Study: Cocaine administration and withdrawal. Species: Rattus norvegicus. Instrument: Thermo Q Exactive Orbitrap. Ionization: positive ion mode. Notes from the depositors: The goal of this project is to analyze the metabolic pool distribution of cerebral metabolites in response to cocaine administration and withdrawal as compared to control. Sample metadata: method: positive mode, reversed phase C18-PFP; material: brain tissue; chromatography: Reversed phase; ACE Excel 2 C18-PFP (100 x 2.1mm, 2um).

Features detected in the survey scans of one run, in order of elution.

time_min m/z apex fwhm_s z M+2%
5.05 145.2 1.7e5 9 - -
5.05 288.4 1.6e5 3 - -
5.07 165.0 1.5e5 26 - -
5.09 341.9 3.5e5 2 1 -
5.09 540.2 3.4e5 2 1 11
5.09 196.8 1.4e5 18 - -
5.09 325.0 1.4e5 2 1 23
5.11 283.2 1.3e5 3 - -
5.11 229.2 1.2e5 3 - -
5.11 246.1 1.9e5 2 1 -
5.11 278.0 1.4e5 2 - -
5.14 324.4 1.3e6 2 1 4
5.14 323.4 1.9e5 3 - -
5.14 346.3 1.3e5 2 - -
5.15 90.1 3.6e5 164 - -
5.15 198.8 2.8e5 17 - -
5.15 332.1 2.6e5 2 1 -
5.15 337.2 1.6e5 2 1 -
5.17 612.2 1.4e5 2 1 24
5.18 96.2 2.5e5 2 - -
5.21 102.2 3.6e5 160 - -
5.21 87.1 4.7e5 37 1 -
5.23 360.5 3.8e5 3 - -
5.23 378.2 1.3e7 2 1 3
5.23 361.1 3.1e6 2 1 3
5.23 383.4 1.5e6 2 1 4
5.23 329.9 3.2e5 2 1 -
5.23 335.3 1.3e5 3 1 -
5.24 279.1 3.0e5 3 1 -
5.31 290.1 1.6e5 3 1 -
5.31 206.2 1.2e5 2 - -
5.36 450.2 1.3e7 3 1 5
5.36 433.1 4.1e6 2 1 5
5.36 432.5 3.4e5 2 - -
5.37 455.4 3.3e6 2 1 5
5.37 492.1 2.1e5 3 - -
5.37 522.1 1.7e5 3 1 13
5.44 394.1 2.4e5 2 1 -
5.44 520.5 1.5e5 2 - -
5.44 478.3 1.5e5 2 1 -
